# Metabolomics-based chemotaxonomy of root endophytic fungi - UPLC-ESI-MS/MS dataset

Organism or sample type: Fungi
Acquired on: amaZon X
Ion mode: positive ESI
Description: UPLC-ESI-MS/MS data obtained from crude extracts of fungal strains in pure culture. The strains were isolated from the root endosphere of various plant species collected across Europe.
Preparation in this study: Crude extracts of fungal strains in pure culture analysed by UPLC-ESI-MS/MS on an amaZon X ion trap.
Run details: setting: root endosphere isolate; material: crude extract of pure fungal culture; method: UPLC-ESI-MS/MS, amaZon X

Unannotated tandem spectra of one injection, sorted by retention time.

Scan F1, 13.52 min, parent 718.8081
(232.1408, 10)
(246.0975, 9)
(350.1431, 22)
(351.0287, 4)
(364.1675, 75)
(365.1803, 13)
(366.2015, 4)
(368.1960, 5)
(382.2599, 8)
(385.3155, 3)
(477.2905, 11)
(491.2232, 18)
(492.2900, 3)
(591.2853, 100)
(592.2592, 21)
(593.3525, 5)

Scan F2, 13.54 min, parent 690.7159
(218.0686, 7)
(232.1340, 19)
(250.0994, 5)
(336.1436, 52)
(337.1965, 11)
(350.1476, 91)
(351.1503, 26)
(354.1170, 3)
(368.1911, 10)
(463.2024, 29)
(464.2091, 8)
(477.2059, 17)
(479.2682, 3)
(511.3011, 5)
(549.4299, 11)
(563.2582, 100)
(564.2799, 23)
(565.2488, 4)
(576.2079, 3)
(577.3000, 57)
(578.2446, 16)
(579.1801, 5)
(671.4026, 3)
(688.3282, 22)

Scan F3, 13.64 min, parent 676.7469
(218.0718, 11)
(232.0890, 9)
(336.1550, 96)
(337.1810, 16)
(338.1750, 4)
(350.1640, 52)
(351.1295, 7)
(354.1883, 10)
(368.2099, 6)
(449.2636, 16)
(463.2646, 32)
(464.2361, 6)
(549.2533, 44)
(550.2653, 13)
(563.2551, 100)
(564.2840, 23)
(565.2596, 5)

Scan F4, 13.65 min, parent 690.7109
(210.1434, 3)
(218.0513, 4)
(232.1274, 17)
(250.0998, 4)
(336.1728, 48)
(337.1260, 8)
(350.1680, 100)
(351.1612, 16)
(354.2040, 3)
(368.1281, 13)
(393.3449, 4)
(463.2578, 29)
(464.2205, 6)
(477.2661, 14)
(478.2747, 5)
(549.4167, 12)
(563.2638, 95)
(564.2946, 20)
(565.2922, 6)
(577.2889, 65)
(578.2581, 8)
(688.3309, 13)

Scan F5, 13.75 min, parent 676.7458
(218.1005, 11)
(232.1000, 5)
(336.1124, 86)
(337.1129, 17)
(350.1769, 44)
(351.1418, 9)
(354.1377, 10)
(368.1556, 5)
(449.2030, 12)
(450.2304, 5)
(463.2462, 24)
(464.1816, 5)
(549.2532, 46)
(550.2676, 10)
(563.2474, 100)
(564.2516, 23)
(565.2476, 5)

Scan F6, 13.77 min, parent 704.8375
(232.0686, 20)
(350.1514, 100)
(351.1753, 15)
(352.1210, 4)
(364.1512, 4)
(366.1740, 3)
(368.2032, 9)
(477.2295, 23)
(478.2852, 6)
(577.2703, 92)
(578.2351, 28)
(579.2769, 8)
(591.3375, 3)
(633.5441, 3)

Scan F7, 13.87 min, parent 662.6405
(218.0865, 9)
(219.1161, 4)
(336.1193, 93)
(337.1645, 20)
(354.1512, 8)
(449.2261, 28)
(450.2581, 8)
(549.2582, 100)
(550.2206, 22)
(551.2365, 6)

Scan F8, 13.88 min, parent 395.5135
(185.0602, 6)
(223.0964, 5)
(225.1830, 6)
(227.1266, 8)
(237.2069, 7)
(241.1097, 15)
(251.1760, 25)
(252.1774, 12)
(253.1315, 13)
(265.0938, 5)
(269.1261, 31)
(270.2008, 10)
(271.1512, 14)
(283.2119, 7)
(293.1865, 45)
(294.1442, 8)
(296.2693, 6)
(297.1880, 6)
(307.1981, 21)
(308.1999, 5)
(311.1836, 100)
(312.2122, 22)
(325.1965, 22)
(335.2215, 5)
(337.2491, 9)
(376.3240, 12)
(377.2455, 91)
(378.2803, 33)

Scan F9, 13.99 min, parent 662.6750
(218.0796, 13)
(236.1020, 7)
(336.1312, 89)
(337.1417, 15)
(354.0841, 7)
(449.2350, 36)
(450.1888, 7)
(489.3875, 3)
(549.2582, 100)
(550.2441, 19)
(551.3064, 4)

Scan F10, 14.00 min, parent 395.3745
(183.1694, 7)
(185.1488, 7)
(201.1364, 6)
(202.0680, 7)
(215.0481, 8)
(227.1220, 33)
(241.1729, 12)
(251.1169, 27)
(253.1730, 13)
(267.0585, 16)
(268.0845, 17)
(269.1590, 44)
(279.1370, 9)
(283.2086, 8)
(293.1482, 39)
(295.2224, 6)
(297.1705, 7)
(307.2255, 26)
(309.2235, 12)
(311.1826, 84)
(319.1665, 7)
(323.2159, 12)
(325.1259, 11)
(335.2198, 8)
(375.2869, 68)
(376.3065, 53)
(377.2946, 100)
(378.2889, 37)

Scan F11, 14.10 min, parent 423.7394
(173.1765, 5)
(183.1021, 10)
(199.1760, 5)
(239.2043, 8)
(253.1226, 5)
(254.1845, 4)
(267.2261, 6)
(269.2195, 15)
(270.1915, 5)
(279.1799, 10)
(283.3002, 4)
(285.2167, 9)
(295.2183, 7)
(297.2015, 94)
(298.1996, 20)
(309.2505, 66)
(310.2306, 23)
(311.2589, 87)
(312.2874, 20)
(313.2740, 8)
(321.1602, 5)
(325.1977, 30)
(335.2775, 6)
(339.2236, 8)
(401.7065, 6)
(405.3159, 100)
(406.3167, 33)
(407.3677, 5)

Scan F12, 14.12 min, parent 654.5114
(186.1482, 8)
(196.0806, 100)
(197.0956, 10)
(210.1232, 93)
(211.1177, 17)
(214.0875, 61)
(215.0804, 7)
(228.1156, 35)
(311.2841, 9)
(398.1933, 6)
(427.2343, 14)
(441.2546, 46)
(527.2521, 27)
(528.2781, 7)
(541.2345, 47)
(542.2161, 12)
(548.2762, 28)
(606.5208, 6)
(615.4136, 18)
(616.3581, 14)
(626.3273, 32)
(633.7940, 6)
(634.4398, 16)
(635.2365, 8)
(636.5551, 7)
(637.3425, 8)
(637.5487, 6)
(649.4267, 7)

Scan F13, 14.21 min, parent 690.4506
(218.0651, 8)
(232.1129, 25)
(233.1036, 5)
(250.0808, 4)
(336.1517, 55)
(337.1160, 10)
(350.1538, 97)
(351.1162, 23)
(352.1842, 6)
(354.0620, 3)
(368.1635, 10)
(409.1990, 4)
(463.2369, 32)
(464.2338, 7)
(477.2168, 12)
(481.3022, 4)
(549.4343, 6)
(563.2703, 100)
(564.2881, 21)
(565.2517, 5)
(577.2461, 58)
(578.2235, 13)
(579.2389, 3)
(643.3398, 5)
(688.3160, 44)

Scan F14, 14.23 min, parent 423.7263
(145.1141, 12)
(195.0547, 14)
(239.2077, 14)
(269.2065, 14)
(270.1414, 12)
(283.1781, 15)
(296.3346, 37)
(297.1574, 93)
(298.2026, 13)
(301.1110, 18)
(309.2572, 72)
(310.2413, 18)
(311.2006, 64)
(312.0656, 14)
(324.3129, 14)
(325.2468, 35)
(326.2126, 13)
(341.1622, 13)
(364.4255, 32)
(377.1978, 20)
(378.3213, 17)
(400.7319, 22)
(401.1772, 18)
(402.3455, 14)
(404.3858, 28)
(405.3109, 100)
(406.3034, 74)
(407.2969, 22)

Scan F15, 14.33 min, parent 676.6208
(218.0545, 12)
(232.0784, 9)
(336.1582, 91)
(337.1396, 16)
(350.1776, 47)
(351.1884, 6)
(354.1716, 11)
(368.1933, 7)
(449.2033, 15)
(450.2694, 3)
(463.2300, 23)
(464.2162, 5)
(549.2779, 42)
(550.2662, 10)
(563.2836, 100)
(564.2399, 24)
(565.3096, 4)

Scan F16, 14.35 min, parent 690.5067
(210.1687, 3)
(218.1216, 7)
(232.1027, 17)
(336.1713, 61)
(337.1437, 8)
(350.1465, 93)
(351.1467, 19)
(354.1311, 7)
(368.1919, 14)
(463.2607, 29)
(464.2117, 4)
(477.2519, 12)
(521.3569, 13)
(522.3116, 4)
(563.2911, 100)
(564.2762, 24)
(577.2640, 50)
(578.2175, 11)
(687.2734, 3)
(688.2849, 25)

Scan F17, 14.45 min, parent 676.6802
(218.1467, 10)
(232.1179, 7)
(336.1381, 73)
(337.1665, 14)
(338.1749, 4)
(350.1630, 46)
(351.1983, 7)
(354.1288, 7)
(368.1749, 5)
(449.2126, 12)
(450.1913, 5)
(463.2366, 28)
(464.2509, 5)
(549.2462, 39)
(550.2560, 11)
(563.2798, 100)
(564.2584, 20)
(565.2331, 4)

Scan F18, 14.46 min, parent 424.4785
(128.1199, 5)
(296.3396, 9)
(297.3221, 3)
(309.3017, 3)
(350.2988, 11)
(351.3911, 4)
(352.3062, 4)
(360.3537, 4)
(364.3679, 16)
(365.2304, 3)
(396.2644, 9)
(404.3343, 4)
(405.3315, 8)
(406.3731, 100)
(407.3063, 28)
(408.3430, 5)

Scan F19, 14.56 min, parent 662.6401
(218.0833, 14)
(236.0750, 4)
(336.1516, 93)
(337.1572, 14)
(354.1143, 8)
(449.2417, 31)
(450.2028, 7)
(549.2816, 100)
(550.2501, 22)
(551.2130, 3)

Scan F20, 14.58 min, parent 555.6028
(260.1699, 5)
(324.2575, 3)
(383.2733, 4)
(393.1479, 4)
(424.3281, 4)
(430.2820, 3)
(509.4571, 4)
(511.0576, 12)
(512.1822, 4)
(513.1205, 9)
(525.0150, 49)
(525.9791, 15)
(536.3718, 9)
(538.4241, 6)
(539.0320, 100)
(539.9156, 4)

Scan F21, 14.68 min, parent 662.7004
(218.0874, 12)
(236.1415, 4)
(336.1412, 90)
(337.1112, 14)
(354.2073, 8)
(380.2730, 3)
(449.2183, 31)
(450.1370, 4)
(549.2539, 100)
(550.2649, 17)
(644.5098, 9)
(645.5131, 6)

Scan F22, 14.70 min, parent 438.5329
(140.0182, 7)
(142.0573, 14)
(160.0203, 17)
(186.0950, 5)
(280.1472, 4)
(296.3246, 100)
(297.2469, 16)
(322.1709, 5)
(324.3495, 5)
(338.3664, 11)
(350.3129, 5)
(366.2880, 9)
(374.3044, 12)
(376.3045, 4)
(380.3269, 5)
(392.3564, 70)
(393.3262, 22)
(394.3949, 17)
(395.1878, 4)
(396.2817, 4)
(402.2945, 8)
(408.2397, 4)
(410.3065, 12)
(410.4529, 6)
(419.2716, 6)
(420.2802, 35)
(421.3770, 9)
(422.3636, 15)

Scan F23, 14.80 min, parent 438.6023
(159.9998, 8)
(170.0492, 4)
(213.1564, 8)
(296.3390, 100)
(297.2509, 25)
(324.3823, 15)
(325.2957, 7)
(338.3269, 76)
(339.2933, 29)
(350.3273, 6)
(366.2823, 42)
(367.2026, 10)
(368.4119, 6)
(378.3860, 9)
(380.3080, 6)
(391.8371, 4)
(392.3192, 62)
(393.3544, 12)
(394.3881, 8)
(396.1851, 5)
(402.2131, 5)
(410.4890, 9)
(419.3892, 17)
(420.4341, 48)
(421.3323, 53)
(422.0871, 5)
(422.4057, 13)
(429.3352, 4)

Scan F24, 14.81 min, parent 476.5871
(151.0569, 4)
(165.0545, 41)
(166.1076, 5)
(174.0055, 7)
(180.0320, 19)
(181.0989, 5)
(188.0348, 5)
(189.0832, 12)
(206.0249, 3)
(277.3031, 3)
(282.2911, 12)
(294.2932, 40)
(296.3223, 30)
(297.2090, 5)
(384.4291, 3)
(426.2741, 5)
(427.3320, 5)
(433.2278, 4)
(441.3563, 93)
(442.3647, 25)
(443.3426, 3)
(446.5362, 4)
(458.3661, 100)
(459.4344, 32)
(460.4196, 7)

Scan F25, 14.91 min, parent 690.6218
(218.0577, 6)
(232.1178, 16)
(232.9866, 4)
(336.1496, 46)
(350.1474, 99)
(351.1503, 18)
(352.1069, 6)
(354.0503, 5)
(368.1639, 13)
(449.2684, 4)
(463.2275, 29)
(464.1904, 4)
(477.2538, 15)
(481.2106, 4)
(563.2364, 100)
(564.2507, 17)
(565.3065, 3)
(577.2645, 64)
(578.2882, 17)
(643.3323, 4)
(646.2954, 13)
(647.2128, 5)
(672.3498, 7)
(688.3276, 21)

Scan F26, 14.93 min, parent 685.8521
(196.1068, 11)
(214.1087, 5)
(405.1508, 5)
(427.2431, 4)
(431.2000, 5)
(515.2245, 8)
(597.2298, 4)
(599.2046, 16)
(640.2870, 100)
(641.2951, 35)
(642.4212, 4)
(651.4342, 3)
(668.3552, 19)
(669.2479, 4)
(683.4542, 11)

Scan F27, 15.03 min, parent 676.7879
(218.0833, 12)
(232.1602, 8)
(236.0738, 4)
(336.1313, 92)
(337.1327, 14)
(350.1825, 41)
(351.1857, 12)
(354.1158, 9)
(368.1509, 6)
(449.1971, 16)
(450.2665, 4)
(463.2351, 33)
(464.2628, 8)
(549.2639, 41)
(550.2571, 13)
(563.2593, 100)
(564.2633, 18)
(565.2228, 6)
(576.2938, 3)
(632.3582, 3)

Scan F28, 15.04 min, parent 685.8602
(196.0864, 15)
(214.0616, 5)
(515.3174, 4)
(528.3157, 4)
(599.2689, 9)
(639.9015, 9)
(640.2938, 100)
(641.3086, 28)
(642.2574, 5)
(666.5474, 6)
(667.0302, 6)
(668.3448, 19)
(669.1918, 4)
(669.4087, 5)
(670.2552, 3)
(683.3046, 5)

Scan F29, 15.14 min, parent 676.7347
(218.1295, 10)
(232.1121, 8)
(236.0674, 5)
(336.1447, 85)
(337.1435, 25)
(350.1699, 52)
(351.2397, 10)
(354.1309, 16)
(368.1797, 6)
(449.2338, 17)
(450.2454, 3)
(463.2429, 37)
(464.3058, 11)
(481.2203, 4)
(549.2640, 46)
(550.2607, 11)
(563.2621, 100)
(564.2844, 24)
(565.2761, 3)
(641.1749, 3)

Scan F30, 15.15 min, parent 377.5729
(142.0895, 14)
(155.0488, 11)
(157.1031, 35)
(159.0958, 42)
(160.1767, 9)
(171.0803, 35)
(183.0997, 18)
(185.0925, 11)
(195.0659, 13)
(197.1048, 41)
(199.0717, 11)
(209.1686, 16)
(211.0484, 13)
(223.1144, 17)
(227.1921, 11)
(237.1243, 9)
(251.1246, 65)
(252.1889, 26)
(253.1339, 37)
(265.0869, 12)
(269.1343, 12)
(279.1202, 9)
(281.1911, 10)
(283.2196, 17)
(293.1682, 100)
(294.1722, 15)
(297.2316, 14)
(307.2082, 17)
